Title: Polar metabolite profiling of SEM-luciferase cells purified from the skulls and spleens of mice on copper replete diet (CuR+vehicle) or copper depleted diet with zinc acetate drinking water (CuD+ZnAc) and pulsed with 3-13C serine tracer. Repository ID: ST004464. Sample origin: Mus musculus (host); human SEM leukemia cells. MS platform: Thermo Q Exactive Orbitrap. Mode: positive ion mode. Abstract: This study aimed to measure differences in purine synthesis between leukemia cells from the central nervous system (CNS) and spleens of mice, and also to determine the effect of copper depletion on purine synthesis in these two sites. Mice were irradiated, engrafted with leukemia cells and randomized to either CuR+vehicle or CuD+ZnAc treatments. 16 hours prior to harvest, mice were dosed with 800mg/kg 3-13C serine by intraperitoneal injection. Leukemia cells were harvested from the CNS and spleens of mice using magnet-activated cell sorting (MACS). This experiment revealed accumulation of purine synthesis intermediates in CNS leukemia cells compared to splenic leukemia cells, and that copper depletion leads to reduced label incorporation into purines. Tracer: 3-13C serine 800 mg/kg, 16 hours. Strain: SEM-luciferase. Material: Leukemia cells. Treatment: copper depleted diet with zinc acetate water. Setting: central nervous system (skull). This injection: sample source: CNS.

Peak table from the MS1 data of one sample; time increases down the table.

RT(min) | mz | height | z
7.83 | 256.169 | 2.3e5 | -
7.83 | 159.112 | 2.3e5 | -
7.83 | 582.954 | 2.1e5 | -
7.85 | 131.081 | 9.7e5 | -
7.85 | 377.031 | 7.3e5 | -
7.85 | 687.114 | 6.5e5 | -
7.85 | 91.052 | 5.0e5 | -
7.85 | 212.210 | 4.9e5 | -
7.85 | 488.205 | 4.3e5 | -
7.85 | 663.419 | 3.8e5 | -
7.85 | 302.232 | 3.6e5 | -
7.85 | 144.157 | 3.1e5 | -
7.85 | 318.991 | 3.0e5 | -
7.85 | 752.473 | 2.9e5 | -
7.85 | 300.190 | 2.7e5 | -
7.85 | 193.158 | 2.7e5 | -
7.85 | 245.188 | 2.5e5 | -
7.85 | 400.284 | 2.5e5 | -
7.85 | 338.071 | 1.9e5 | -
7.87 | 230.091 | 8.9e5 | -
7.87 | 251.118 | 6.5e5 | -
7.87 | 257.056 | 5.9e5 | -
7.87 | 286.239 | 4.9e5 | -
7.87 | 332.024 | 4.7e5 | -
7.87 | 323.977 | 4.0e5 | -
7.87 | 257.068 | 3.8e5 | -
7.87 | 169.169 | 3.7e5 | -
7.87 | 344.212 | 3.7e5 | -
7.87 | 358.055 | 3.3e5 | -
7.87 | 458.281 | 3.3e5 | -
7.87 | 237.092 | 3.2e5 | -
7.87 | 234.072 | 3.2e5 | -
7.87 | 217.126 | 3.2e5 | -
7.87 | 518.223 | 3.0e5 | -
7.87 | 723.479 | 3.0e5 | -
7.87 | 112.086 | 2.9e5 | -
7.87 | 435.194 | 2.9e5 | -
7.87 | 627.121 | 2.6e5 | -
7.87 | 367.075 | 2.6e5 | -
7.87 | 296.995 | 2.1e5 | -
7.89 | 90.052 | 8.0e5 | -
7.89 | 115.122 | 7.7e5 | -
7.89 | 288.005 | 6.5e5 | -
7.89 | 291.002 | 5.4e5 | -
7.89 | 168.068 | 4.7e5 | -
7.89 | 345.040 | 4.0e5 | -
7.89 | 90.078 | 3.6e5 | -
7.89 | 329.131 | 3.4e5 | -
7.89 | 170.117 | 3.4e5 | -
7.89 | 285.085 | 3.0e5 | -
7.89 | 544.139 | 2.8e5 | -
7.89 | 112.075 | 2.2e5 | -
7.89 | 190.107 | 2.1e5 | -
7.89 | 90.032 | 2.1e5 | -
7.91 | 184.180 | 9.8e5 | -
7.91 | 532.350 | 5.1e5 | -
7.91 | 145.169 | 5.0e5 | -
7.91 | 419.059 | 4.8e5 | -
7.91 | 329.027 | 4.3e5 | -
7.91 | 146.081 | 3.5e5 | -
7.91 | 90.077 | 3.2e5 | -
7.91 | 784.553 | 3.0e5 | -
7.91 | 124.039 | 1.5e5 | -
7.93 | 333.051 | 7.8e5 | -
7.93 | 605.138 | 6.2e5 | -
7.93 | 323.967 | 4.1e5 | -
7.93 | 226.119 | 3.7e5 | -
7.93 | 394.331 | 3.0e5 | -
7.93 | 189.086 | 3.0e5 | -
7.93 | 214.226 | 3.0e5 | -
7.93 | 283.166 | 2.5e5 | -
7.93 | 160.180 | 2.3e5 | -
7.95 | 702.097 | 9.2e5 | 1
7.95 | 158.164 | 6.1e5 | -
7.95 | 229.195 | 5.8e5 | -
7.95 | 172.132 | 5.6e5 | -
7.95 | 176.139 | 5.5e5 | -
7.95 | 357.047 | 5.3e5 | -
7.95 | 116.106 | 4.9e5 | -
7.95 | 438.353 | 3.9e5 | -
7.95 | 336.312 | 3.9e5 | -
7.95 | 214.178 | 3.8e5 | -
7.95 | 164.091 | 3.3e5 | -
7.95 | 392.014 | 3.2e5 | -
7.95 | 431.359 | 3.1e5 | -
7.95 | 212.163 | 2.3e5 | -
7.95 | 172.152 | 2.3e5 | -
7.95 | 790.590 | 2.2e5 | -
7.97 | 398.088 | 5.8e5 | -
7.97 | 680.446 | 5.1e5 | -
7.97 | 428.359 | 5.1e5 | -
7.97 | 239.144 | 4.8e5 | -
7.97 | 205.189 | 3.8e5 | -
7.97 | 377.184 | 3.7e5 | -
7.97 | 276.186 | 3.0e5 | -
7.97 | 723.158 | 2.8e5 | -
7.97 | 211.167 | 2.6e5 | -
7.97 | 239.135 | 2.5e5 | -
7.97 | 157.169 | 2.3e5 | -
7.97 | 114.115 | 1.6e5 | -
7.99 | 348.036 | 9.1e5 | -
7.99 | 717.081 | 6.7e5 | -
7.99 | 406.101 | 6.0e5 | -
7.99 | 386.007 | 5.7e5 | -
7.99 | 367.131 | 5.2e5 | -
7.99 | 559.124 | 4.5e5 | -
7.99 | 117.138 | 4.3e5 | -
7.99 | 97.027 | 3.0e5 | -
7.99 | 461.332 | 2.8e5 | -
7.99 | 306.252 | 2.5e5 | -
7.99 | 87.016 | 2.4e5 | -
7.99 | 216.084 | 2.0e5 | -
8.00 | 111.055 | 7.7e5 | -
8.00 | 195.122 | 4.2e5 | -
8.00 | 75.055 | 4.1e5 | -
8.00 | 217.079 | 3.5e5 | -
8.00 | 228.107 | 3.3e5 | -
8.00 | 378.105 | 3.1e5 | -
8.00 | 138.054 | 2.8e5 | -
8.00 | 708.455 | 2.8e5 | -
8.00 | 472.310 | 2.5e5 | -
8.00 | 136.039 | 2.4e5 | -
8.02 | 137.064 | 1.1e6 | -
8.02 | 686.064 | 8.5e5 | 1
8.02 | 169.985 | 7.5e5 | -
8.02 | 97.028 | 7.3e5 | -
8.02 | 426.025 | 6.4e5 | -
8.02 | 805.132 | 5.5e5 | -
8.02 | 480.053 | 4.8e5 | -
8.02 | 820.116 | 4.3e5 | -
8.02 | 182.164 | 4.0e5 | -
8.02 | 247.088 | 3.9e5 | -
8.02 | 190.049 | 3.4e5 | -
8.02 | 119.035 | 3.1e5 | -
8.02 | 122.081 | 2.5e5 | -
8.02 | 501.113 | 2.3e5 | -
8.02 | 210.194 | 2.1e5 | -
8.02 | 298.085 | 2.0e5 | -
8.04 | 620.047 | 1.0e6 | -
8.04 | 169.057 | 8.5e5 | -
8.04 | 811.080 | 4.1e5 | -
8.04 | 400.232 | 4.1e5 | -
8.04 | 152.047 | 3.6e5 | -
8.04 | 119.085 | 2.7e5 | -
8.04 | 517.087 | 2.3e5 | -
8.04 | 113.070 | 2.2e5 | -
8.06 | 473.055 | 1.2e6 | 1
8.06 | 377.113 | 1.1e6 | -
8.06 | 106.086 | 5.1e5 | -
8.06 | 577.379 | 3.2e5 | -
8.06 | 204.121 | 2.7e5 | -
8.08 | 833.116 | 1.0e6 | -
8.08 | 147.084 | 7.3e5 | -
8.08 | 522.087 | 6.5e5 | -
8.08 | 245.074 | 5.4e5 | -
8.08 | 437.067 | 3.9e5 | -
8.08 | 413.984 | 3.8e5 | -
8.08 | 269.099 | 2.1e5 | -
8.10 | 73.790 | 1.3e6 | -
8.10 | 73.788 | 1.0e6 | -
8.10 | 538.987 | 9.9e5 | -
8.10 | 667.091 | 9.1e5 | -
8.10 | 590.079 | 7.8e5 | -
8.10 | 126.013 | 6.5e5 | -
8.10 | 185.058 | 5.9e5 | -
8.10 | 495.079 | 5.8e5 | -
8.10 | 75.099 | 5.5e5 | -
8.10 | 715.094 | 4.8e5 | -
8.10 | 958.134 | 4.7e5 | -
8.10 | 560.045 | 3.4e5 | -
8.10 | 647.101 | 3.2e5 | -
8.10 | 266.080 | 3.1e5 | -
8.10 | 71.939 | 1.9e5 | -
8.12 | 110.027 | 1.3e6 | -
8.12 | 333.051 | 1.1e6 | -
8.12 | 351.040 | 8.7e5 | -
8.12 | 542.034 | 4.8e5 | -
8.12 | 531.040 | 4.2e5 | -
8.12 | 420.309 | 4.2e5 | -
8.12 | 138.068 | 3.9e5 | -
8.12 | 428.011 | 2.8e5 | -
8.12 | 204.085 | 2.6e5 | -
8.14 | 824.063 | 1.3e6 | 1
8.14 | 393.058 | 8.6e5 | -
8.14 | 957.611 | 7.8e5 | -
8.14 | 637.037 | 7.6e5 | -
8.14 | 268.077 | 6.8e5 | -
8.14 | 189.030 | 6.0e5 | -
8.14 | 626.548 | 4.1e5 | -
8.14 | 946.125 | 3.9e5 | -
8.14 | 73.900 | 3.3e5 | -
8.14 | 83.454 | 2.8e5 | -
8.14 | 120.080 | 2.3e5 | -
8.14 | 83.453 | 2.1e5 | -
8.14 | 87.680 | 1.8e5 | -
8.16 | 802.080 | 1.2e6 | -
8.16 | 708.070 | 1.1e6 | 2
8.16 | 147.067 | 1.1e6 | -
8.16 | 768.090 | 1.1e6 | -
8.16 | 895.100 | 9.5e5 | 2
